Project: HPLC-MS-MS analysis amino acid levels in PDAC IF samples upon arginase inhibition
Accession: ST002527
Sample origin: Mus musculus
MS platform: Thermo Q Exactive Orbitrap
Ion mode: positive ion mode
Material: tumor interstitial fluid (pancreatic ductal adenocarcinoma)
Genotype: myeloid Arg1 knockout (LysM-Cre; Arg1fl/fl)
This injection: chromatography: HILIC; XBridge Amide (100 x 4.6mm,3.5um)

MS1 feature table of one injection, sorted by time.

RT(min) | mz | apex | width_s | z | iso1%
8.55 | 230.078 | 1.3e5 | 10 | - | -
8.55 | 151.096 | 9.8e4 | 26 | - | -
8.55 | 221.161 | 9.7e4 | 10 | - | -
8.55 | 90.049 | 8.0e4 | 11 | - | -
8.55 | 147.076 | 7.7e4 | 23 | - | -
8.55 | 124.059 | 7.5e4 | 19 | - | -
8.55 | 225.071 | 5.9e4 | 26 | - | -
8.57 | 162.123 | 8.5e5 | 13 | - | -
8.57 | 192.014 | 6.0e5 | 10 | - | -
8.57 | 367.149 | 5.7e5 | 10 | 1 | 23
8.57 | 112.023 | 1.8e5 | 14 | - | -
8.57 | 158.117 | 9.2e4 | 27 | - | -
8.57 | 160.134 | 8.9e4 | 13 | - | -
8.60 | 285.127 | 7.3e5 | 9 | - | -
8.60 | 152.022 | 4.2e5 | 9 | - | -
8.60 | 176.041 | 3.8e5 | 9 | - | -
8.60 | 255.064 | 3.4e5 | 11 | - | -
8.60 | 207.988 | 2.0e5 | 11 | - | -
8.60 | 93.059 | 1.9e5 | 11 | - | -
8.60 | 249.192 | 1.6e5 | 9 | - | -
8.60 | 72.055 | 1.6e5 | 9 | - | -
8.60 | 301.101 | 1.4e5 | 6 | - | -
8.60 | 171.029 | 1.4e5 | 9 | - | -
8.60 | 155.055 | 1.2e5 | 11 | - | -
8.62 | 293.181 | 8.2e5 | 10 | - | -
8.62 | 264.143 | 2.8e5 | 11 | - | -
8.62 | 132.786 | 2.7e5 | 11 | - | -
8.62 | 91.052 | 2.3e5 | 16 | - | -
8.62 | 131.371 | 2.3e5 | 7 | - | -
8.62 | 161.156 | 2.1e5 | 11 | - | -
8.62 | 180.003 | 1.7e5 | 6 | - | -
8.62 | 87.079 | 1.6e5 | 8 | - | -
8.62 | 271.071 | 1.4e5 | 7 | - | -
8.62 | 290.134 | 1.1e5 | 7 | - | -
8.62 | 177.074 | 1.0e5 | 6 | - | -
8.65 | 131.081 | 7.9e5 | 17 | - | -
8.67 | 190.130 | 5.6e5 | 21 | - | -
8.67 | 132.094 | 4.4e5 | 14 | - | -
8.67 | 427.134 | 4.2e5 | 7 | - | -
8.67 | 132.090 | 3.7e5 | 11 | - | -
8.67 | 356.077 | 1.9e5 | 9 | - | -
8.67 | 190.143 | 1.7e5 | 20 | - | -
8.67 | 249.155 | 1.0e5 | 11 | - | -
8.69 | 308.090 | 6.9e5 | 14 | - | -
8.69 | 132.129 | 3.2e5 | 13 | - | -
8.69 | 132.096 | 2.5e5 | 14 | - | -
8.69 | 361.209 | 2.3e5 | 11 | - | -
8.69 | 144.102 | 2.3e5 | 17 | - | -
8.69 | 221.018 | 2.0e5 | 10 | - | -
8.69 | 132.088 | 1.9e5 | 9 | - | -
8.69 | 290.086 | 1.5e5 | 6 | - | -
8.69 | 231.170 | 1.4e5 | 13 | - | -
8.69 | 384.149 | 1.2e5 | 11 | - | -
8.72 | 107.065 | 7.8e5 | 16 | - | -
8.72 | 78.067 | 4.7e5 | 14 | - | -
8.72 | 124.072 | 4.4e5 | 17 | - | -
8.72 | 277.083 | 3.8e5 | 11 | - | -
8.72 | 258.252 | 2.8e5 | 6 | - | -
8.72 | 258.162 | 2.6e5 | 11 | - | -
8.72 | 262.128 | 2.3e5 | 13 | - | -
8.74 | 258.063 | 5.9e5 | 11 | - | -
8.74 | 256.191 | 4.4e5 | 10 | - | -
8.74 | 260.050 | 4.0e5 | 10 | - | -
8.74 | 148.070 | 2.6e5 | 11 | - | -
8.74 | 191.102 | 1.8e5 | 13 | - | -
8.74 | 364.064 | 1.1e5 | 10 | - | -
8.74 | 121.062 | 1.1e5 | 11 | - | -
8.76 | 332.075 | 1.9e5 | 17 | - | -
8.76 | 427.145 | 1.8e5 | 9 | - | -
8.76 | 298.071 | 1.7e5 | 16 | - | -
8.76 | 252.143 | 1.7e5 | 16 | - | -
8.76 | 157.097 | 1.5e5 | 42 | - | -
8.76 | 71.071 | 1.2e5 | 11 | - | -
8.76 | 60.079 | 1.2e5 | 11 | - | -
8.76 | 108.057 | 8.9e4 | 17 | - | -
8.76 | 85.028 | 8.8e4 | 20 | - | -
8.76 | 74.015 | 7.2e4 | 11 | - | -
8.79 | 64.526 | 8.5e5 | 16 | - | -
8.79 | 403.194 | 2.9e5 | 9 | - | -
8.79 | 470.225 | 2.9e5 | 11 | - | -
8.79 | 98.983 | 2.4e5 | 10 | - | -
8.79 | 207.998 | 2.3e5 | 10 | - | -
8.79 | 386.167 | 1.7e5 | 8 | - | -
8.79 | 75.057 | 1.2e5 | 20 | - | -
8.79 | 64.777 | 1.2e5 | 14 | - | -
8.79 | 60.080 | 1.1e5 | 24 | - | -
8.79 | 171.063 | 1.1e5 | 13 | - | -
8.79 | 246.207 | 9.3e4 | 10 | - | -
8.81 | 146.092 | 7.3e5 | 13 | - | -
8.81 | 153.071 | 7.2e5 | 13 | - | -
8.81 | 86.096 | 5.8e5 | 45 | - | -
8.81 | 198.123 | 5.8e5 | 13 | - | -
8.81 | 362.083 | 3.5e5 | 11 | - | -
8.81 | 131.034 | 3.5e5 | 11 | - | -
8.81 | 219.097 | 2.9e5 | 13 | - | -
8.81 | 284.106 | 2.8e5 | 10 | - | -
8.81 | 189.123 | 2.4e5 | 10 | - | -
8.81 | 317.158 | 2.3e5 | 14 | - | -
8.81 | 192.024 | 2.2e5 | 11 | - | -
8.81 | 89.055 | 2.2e5 | 11 | - | -
8.81 | 140.043 | 1.5e5 | 16 | - | -
8.81 | 223.972 | 1.3e5 | 11 | - | -
8.81 | 227.033 | 1.2e5 | 8 | - | -
8.83 | 130.045 | 4.2e5 | 16 | - | -
8.83 | 117.066 | 3.5e5 | 16 | - | -
8.83 | 173.092 | 2.3e5 | 21 | - | -
8.83 | 119.058 | 1.9e5 | 10 | - | -
8.83 | 130.043 | 1.9e5 | 9 | - | -
8.83 | 357.212 | 1.8e5 | 9 | - | -
8.83 | 172.060 | 1.4e5 | 8 | - | -
8.86 | 147.069 | 7.9e5 | 9 | - | -
8.86 | 129.066 | 6.6e5 | 14 | 1 | 18
8.86 | 336.087 | 6.1e5 | 9 | - | -
8.86 | 119.064 | 5.5e5 | 13 | - | -
8.86 | 124.087 | 3.4e5 | 14 | - | -
8.86 | 261.145 | 3.2e5 | 9 | - | -
8.86 | 101.034 | 2.8e5 | 9 | - | -
8.86 | 486.221 | 2.0e5 | 6 | - | -
8.86 | 147.095 | 1.6e5 | 9 | - | -
8.86 | 248.169 | 1.1e5 | 22 | - | -
8.86 | 262.201 | 1.1e5 | 9 | - | -
8.86 | 385.128 | 7.8e4 | 11 | - | -
8.88 | 79.043 | 8.4e5 | 14 | - | -
8.88 | 101.071 | 7.4e5 | 16 | - | -
8.88 | 87.044 | 6.2e5 | 13 | - | -
8.88 | 144.065 | 5.7e5 | 16 | - | -
8.88 | 86.060 | 4.6e5 | 16 | - | -
8.88 | 176.128 | 3.9e5 | 11 | - | -
8.88 | 495.147 | 3.6e5 | 7 | - | -
8.88 | 151.137 | 3.6e5 | 6 | - | -
8.88 | 146.111 | 2.7e5 | 4 | - | -
8.88 | 190.118 | 1.7e5 | 13 | - | -
8.88 | 228.195 | 1.4e5 | 19 | - | -
8.88 | 369.212 | 1.3e5 | 9 | - | -
8.88 | 246.206 | 1.2e5 | 17 | - | -
8.88 | 127.087 | 1.1e5 | 17 | - | -
8.88 | 82.048 | 9.2e4 | 23 | - | -
8.88 | 237.180 | 8.4e4 | 10 | - | -
8.88 | 97.076 | 7.9e4 | 32 | - | -
8.91 | 222.144 | 2.8e5 | 10 | - | -
8.91 | 473.118 | 1.3e5 | 10 | - | -
8.91 | 151.135 | 1.1e5 | 6 | - | -
8.91 | 75.056 | 8.2e4 | 13 | - | -
8.93 | 130.055 | 4.5e5 | 16 | - | -
8.93 | 174.149 | 2.8e5 | 16 | - | -
8.93 | 256.017 | 1.9e5 | 16 | - | -
8.93 | 293.145 | 1.7e5 | 10 | - | -
8.93 | 193.154 | 1.5e5 | 16 | - | -
8.93 | 138.052 | 1.1e5 | 10 | - | -
8.93 | 77.036 | 6.7e4 | 10 | - | -
8.95 | 260.052 | 8.4e5 | 11 | - | -
8.95 | 106.086 | 6.8e5 | 17 | - | -
8.95 | 88.039 | 6.5e5 | 14 | - | -
8.95 | 213.123 | 6.4e5 | 19 | - | -
8.95 | 205.129 | 5.6e5 | 10 | - | -
8.95 | 163.079 | 3.6e5 | 11 | - | -
8.95 | 207.014 | 3.5e5 | 13 | - | -
8.95 | 453.100 | 3.3e5 | 7 | - | -
8.95 | 370.051 | 3.1e5 | 14 | - | -
8.95 | 191.040 | 2.8e5 | 6 | - | -
8.95 | 131.047 | 2.4e5 | 19 | - | -
8.95 | 469.073 | 2.1e5 | 7 | - | -
8.95 | 60.081 | 2.0e5 | 23 | - | -
8.95 | 193.982 | 2.0e5 | 9 | - | -
8.95 | 224.125 | 1.9e5 | 10 | - | -
8.95 | 130.056 | 1.9e5 | 11 | - | -
8.95 | 195.002 | 1.7e5 | 11 | - | -
8.95 | 182.031 | 1.1e5 | 35 | - | -
8.95 | 130.033 | 1.0e5 | 13 | - | -
8.95 | 160.115 | 9.8e4 | 11 | - | -
8.95 | 145.097 | 9.1e4 | 27 | - | -
8.95 | 98.060 | 6.8e4 | 9 | - | -
8.98 | 98.057 | 2.9e5 | 13 | - | -
8.98 | 327.188 | 2.0e5 | 8 | - | -
8.98 | 77.073 | 1.7e5 | 10 | - | -
8.98 | 276.000 | 1.6e5 | 11 | - | -
8.98 | 147.097 | 1.5e5 | 10 | - | -
8.98 | 133.032 | 1.2e5 | 14 | - | -
8.98 | 178.008 | 1.1e5 | 10 | - | -
8.98 | 80.049 | 1.1e5 | 49 | - | -
8.98 | 69.045 | 9.7e4 | 44 | - | -
8.98 | 117.102 | 9.4e4 | 10 | - | -
8.98 | 249.107 | 9.2e4 | 9 | - | -
8.98 | 192.159 | 8.5e4 | 20 | - | -
8.98 | 130.067 | 6.3e4 | 10 | - | -
9.00 | 128.071 | 3.8e5 | 73 | - | -
9.00 | 151.149 | 3.0e5 | 13 | - | -
9.00 | 115.069 | 2.4e5 | 44 | - | -
9.00 | 146.122 | 2.3e5 | 11 | - | -
9.00 | 74.078 | 2.1e5 | 8 | - | -
9.00 | 74.024 | 2.1e5 | 16 | - | -
9.00 | 157.061 | 1.4e5 | 17 | - | -
9.00 | 371.131 | 1.4e5 | 7 | - | -
9.00 | 140.011 | 1.1e5 | 20 | - | -
9.00 | 151.154 | 1.0e5 | 7 | - | -
9.00 | 146.097 | 8.2e4 | 10 | - | -
9.00 | 135.065 | 7.3e4 | 10 | - | -
9.00 | 216.026 | 7.0e4 | 10 | - | -
9.00 | 76.083 | 6.7e4 | 13 | - | -
9.00 | 142.086 | 6.2e4 | 7 | - | -
9.00 | 139.050 | 5.6e4 | 19 | - | -
9.03 | 136.062 | 6.6e5 | 16 | - | -
9.03 | 229.118 | 5.8e5 | 14 | - | -
9.03 | 157.074 | 4.7e5 | 10 | - | -
9.03 | 256.188 | 4.5e5 | 7 | - | -
9.03 | 116.034 | 3.9e5 | 17 | - | -
9.03 | 276.191 | 2.5e5 | 11 | - | -
9.03 | 160.120 | 2.3e5 | 10 | - | -
9.03 | 418.156 | 2.0e5 | 9 | - | -
9.03 | 160.203 | 2.0e5 | 7 | - | -
9.03 | 202.098 | 2.0e5 | 10 | - | -
9.03 | 391.158 | 1.9e5 | 9 | - | -
9.03 | 107.053 | 1.9e5 | 12 | - | -
9.03 | 245.113 | 1.6e5 | 10 | - | -
9.03 | 148.121 | 1.5e5 | 23 | - | -
9.03 | 100.076 | 1.5e5 | 32 | - | -
9.03 | 205.097 | 1.5e5 | 19 | - | -
9.03 | 114.055 | 1.1e5 | 10 | - | -
9.03 | 92.046 | 1.1e5 | 17 | - | -
9.03 | 268.104 | 9.8e4 | 37 | - | -
9.03 | 99.055 | 8.9e4 | 26 | - | -
9.03 | 82.052 | 8.3e4 | 9 | - | -
9.03 | 111.055 | 7.5e4 | 30 | - | -
9.03 | 141.066 | 7.2e4 | 17 | - | -
9.03 | 153.151 | 7.1e4 | 7 | - | -
9.05 | 198.084 | 7.6e5 | 10 | - | -
9.05 | 257.932 | 5.2e5 | 10 | - | -
9.05 | 383.213 | 3.0e5 | 7 | - | -
9.05 | 187.069 | 2.6e5 | 13 | - | -
9.05 | 178.058 | 2.5e5 | 13 | - | -
9.05 | 336.188 | 2.5e5 | 9 | - | -
9.05 | 345.199 | 2.4e5 | 9 | - | -
9.05 | 98.984 | 1.8e5 | 13 | - | -
9.05 | 134.058 | 1.2e5 | 9 | - | -
9.05 | 150.076 | 1.1e5 | 7 | - | -
9.05 | 274.959 | 1.1e5 | 7 | - | -
9.05 | 317.055 | 9.9e4 | 16 | - | -
9.05 | 360.228 | 9.6e4 | 6 | - | -
9.05 | 323.144 | 9.2e4 | 7 | - | -
9.05 | 101.060 | 8.2e4 | 13 | - | -
9.05 | 260.093 | 7.0e4 | 9 | - | -
9.05 | 130.159 | 6.6e4 | 26 | - | -
9.05 | 214.252 | 6.0e4 | 29 | - | -
9.05 | 102.091 | 5.4e4 | 17 | - | -
9.07 | 163.089 | 8.7e5 | 12 | - | -
9.07 | 161.130 | 7.8e5 | 12 | - | -
9.07 | 356.215 | 5.0e5 | 9 | - | -
9.07 | 121.087 | 4.5e5 | 12 | - | -
9.07 | 87.055 | 3.9e5 | 12 | - | -
9.07 | 205.119 | 3.0e5 | 10 | - | -
9.07 | 165.081 | 2.6e5 | 10 | - | -
9.07 | 113.071 | 2.1e5 | 13 | - | -
9.07 | 177.100 | 1.7e5 | 10 | - | -
9.07 | 167.092 | 1.5e5 | 12 | - | -
9.07 | 291.082 | 1.4e5 | 7 | - | -
9.07 | 134.111 | 1.4e5 | 10 | - | -
9.07 | 156.085 | 1.2e5 | 7 | - | -
9.07 | 60.081 | 1.1e5 | 10 | - | -
9.07 | 190.047 | 8.8e4 | 13 | - | -
9.07 | 281.028 | 8.7e4 | 13 | - | -
9.07 | 234.156 | 7.5e4 | 9 | - | -
9.07 | 165.112 | 7.1e4 | 10 | - | -
9.07 | 199.999 | 6.7e4 | 11 | - | -
9.10 | 177.088 | 5.7e5 | 12 | - | -
9.10 | 239.172 | 4.2e5 | 13 | - | -
9.10 | 276.118 | 3.8e5 | 9 | - | -
9.10 | 138.114 | 3.7e5 | 10 | - | -
9.10 | 115.086 | 3.3e5 | 29 | - | -
9.10 | 181.130 | 2.9e5 | 13 | - | -
9.10 | 191.066 | 2.7e5 | 12 | - | -
9.10 | 298.052 | 2.5e5 | 10 | - | -
9.10 | 163.109 | 2.2e5 | 12 | - | -
9.10 | 399.187 | 1.9e5 | 9 | - | -
9.10 | 181.093 | 1.5e5 | 7 | - | -
9.10 | 118.068 | 1.3e5 | 6 | - | -
9.10 | 63.048 | 1.1e5 | 13 | - | -
9.10 | 84.081 | 1.0e5 | 44 | - | -
9.10 | 100.112 | 8.7e4 | 23 | - | -
9.10 | 112.050 | 7.9e4 | 14 | - | -
9.10 | 376.076 | 7.8e4 | 9 | - | -
9.10 | 243.099 | 7.2e4 | 14 | - | -
9.10 | 109.054 | 7.0e4 | 9 | - | -
9.12 | 241.057 | 5.6e5 | 12 | - | -
9.12 | 386.025 | 4.3e5 | 23 | 1 | 13
9.12 | 220.072 | 3.8e5 | 9 | - | -
9.12 | 111.092 | 3.7e5 | 13 | - | -
9.12 | 160.122 | 3.1e5 | 10 | - | -
9.12 | 324.058 | 2.9e5 | 14 | - | -
9.12 | 134.129 | 2.9e5 | 20 | - | -
9.12 | 160.111 | 2.3e5 | 10 | - | -
9.12 | 161.081 | 2.0e5 | 7 | - | -
9.12 | 192.998 | 2.0e5 | 9 | - | -
9.12 | 165.987 | 2.0e5 | 10 | - | -
9.12 | 159.193 | 1.9e5 | 10 | - | -
9.12 | 215.223 | 1.7e5 | 7 | - | -
9.12 | 225.083 | 1.6e5 | 10 | - | -
9.12 | 365.105 | 1.5e5 | 10 | - | -
9.12 | 437.143 | 1.3e5 | 7 | - | -
9.12 | 181.105 | 1.3e5 | 12 | - | -
9.12 | 171.016 | 1.0e5 | 6 | - | -
9.12 | 216.014 | 9.6e4 | 9 | - | -
9.12 | 429.043 | 9.3e4 | 7 | - | -
9.12 | 427.028 | 9.1e4 | 6 | - | -
9.12 | 205.042 | 9.0e4 | 12 | - | -
9.12 | 211.273 | 8.8e4 | 7 | - | -
9.12 | 272.017 | 8.2e4 | 16 | - | -
9.12 | 274.013 | 7.8e4 | 12 | - | -
9.12 | 196.030 | 7.6e4 | 7 | - | -
9.15 | 74.079 | 8.4e5 | 17 | - | -
9.15 | 203.223 | 8.0e5 | 9 | - | -
9.15 | 129.138 | 2.1e5 | 9 | - | -
9.15 | 236.040 | 1.1e5 | 7 | - | -
9.15 | 210.976 | 8.3e4 | 9 | - | -
9.15 | 169.994 | 7.8e4 | 7 | - | -
9.15 | 314.074 | 7.7e4 | 6 | - | -
9.15 | 98.919 | 6.2e4 | 6 | - | -
9.17 | 212.043 | 7.2e5 | 12 | - | -
9.17 | 325.042 | 5.8e5 | 15 | 1 | 11
9.17 | 489.114 | 3.9e5 | 12 | 1 | 17
9.17 | 204.086 | 1.7e5 | 15 | - | -
9.17 | 291.974 | 1.4e5 | 23 | - | -
9.17 | 230.943 | 1.2e5 | 10 | - | -
9.17 | 232.958 | 9.8e4 | 13 | - | -
9.17 | 256.028 | 9.7e4 | 9 | - | -
9.17 | 219.917 | 8.4e4 | 6 | - | -
9.17 | 233.078 | 6.5e4 | 14 | - | -
9.17 | 268.982 | 5.3e4 | 15 | - | -
9.17 | 229.022 | 4.6e4 | 6 | - | -
9.20 | 208.972 | 8.5e5 | 12 | - | -
9.20 | 185.968 | 6.7e5 | 12 | - | -
9.20 | 156.072 | 6.4e5 | 23 | - | -
9.20 | 259.029 | 5.4e5 | 9 | - | -
9.20 | 252.014 | 5.3e5 | 10 | - | -
9.20 | 96.927 | 4.6e5 | 9 | - | -
9.20 | 139.015 | 4.3e5 | 6 | - | -
9.20 | 331.044 | 4.3e5 | 10 | - | -
9.20 | 200.068 | 3.6e5 | 9 | - | -
9.20 | 184.073 | 3.3e5 | 6 | - | -
9.20 | 222.988 | 3.0e5 | 15 | - | -
9.20 | 249.999 | 2.5e5 | 10 | - | -
9.20 | 183.959 | 2.1e5 | 12 | - | -
9.20 | 391.065 | 2.0e5 | 9 | - | -
9.20 | 248.915 | 1.7e5 | 10 | - | -
9.20 | 342.069 | 1.6e5 | 13 | - | -
9.20 | 349.054 | 1.5e5 | 16 | - | -
9.20 | 250.930 | 1.4e5 | 15 | - | -
9.20 | 156.042 | 1.4e5 | 10 | - | -
9.20 | 294.987 | 1.2e5 | 7 | - | -
9.20 | 210.970 | 1.2e5 | 10 | - | -
9.20 | 266.151 | 1.0e5 | 20 | - | -
9.20 | 187.966 | 1.0e5 | 9 | - | -
9.20 | 362.014 | 1.0e5 | 18 | - | -
9.20 | 455.011 | 9.0e4 | 7 | - | -
9.20 | 235.092 | 8.5e4 | 10 | - | -
9.20 | 387.009 | 7.8e4 | 10 | - | -
9.20 | 372.070 | 7.7e4 | 6 | - | -
9.20 | 116.030 | 7.6e4 | 16 | - | -
9.22 | 240.999 | 5.5e5 | 13 | - | -
9.22 | 231.988 | 5.5e5 | 12 | - | -
9.22 | 355.008 | 4.2e5 | 10 | - | -
9.22 | 340.019 | 1.7e5 | 13 | - | -
9.22 | 269.944 | 1.4e5 | 9 | - | -
9.22 | 283.945 | 1.4e5 | 12 | - | -
9.22 | 357.006 | 1.1e5 | 9 | - | -
9.22 | 247.912 | 1.1e5 | 10 | - | -
9.22 | 242.998 | 9.9e4 | 9 | - | -
9.22 | 481.034 | 7.1e4 | 9 | - | -
9.24 | 248.932 | 8.6e5 | 15 | - | -
9.24 | 62.060 | 7.2e5 | 25 | - | -
9.24 | 394.042 | 5.9e5 | 9 | - | -
9.24 | 284.872 | 4.4e5 | 12 | - | -
9.24 | 279.938 | 3.1e5 | 12 | - | -
9.24 | 237.978 | 2.7e5 | 17 | - | -
9.24 | 452.984 | 2.4e5 | 9 | - | -
9.24 | 369.000 | 2.4e5 | 10 | - | -
9.24 | 75.057 | 2.4e5 | 35 | - | -
9.24 | 362.998 | 1.8e5 | 13 | - | -
9.24 | 423.981 | 1.5e5 | 15 | - | -
9.24 | 302.063 | 1.3e5 | 12 | - | -
9.24 | 306.949 | 1.2e5 | 10 | - | -
9.24 | 492.019 | 1.1e5 | 9 | - | -
9.24 | 406.956 | 1.1e5 | 7 | - | -
9.24 | 396.040 | 9.4e4 | 7 | - | -
9.24 | 233.987 | 9.0e4 | 13 | - | -
9.24 | 298.993 | 8.7e4 | 14 | - | -
9.24 | 381.922 | 8.0e4 | 6 | - | -
9.27 | 138.919 | 4.9e5 | 13 | - | -
9.27 | 294.929 | 4.6e5 | 13 | - | -
9.27 | 286.888 | 3.9e5 | 13 | - | -
9.27 | 400.954 | 3.6e5 | 12 | - | -
9.27 | 210.940 | 3.1e5 | 14 | - | -
9.27 | 209.956 | 2.9e5 | 15 | - | -
9.27 | 344.893 | 2.3e5 | 10 | - | -
9.27 | 274.852 | 2.1e5 | 12 | - | -
9.27 | 152.022 | 2.0e5 | 26 | - | -
9.27 | 419.034 | 2.0e5 | 12 | - | -
9.27 | 138.932 | 1.9e5 | 7 | - | -
9.27 | 136.956 | 1.8e5 | 9 | - | -
9.27 | 248.896 | 1.6e5 | 10 | - | -
9.27 | 384.865 | 1.3e5 | 7 | - | -
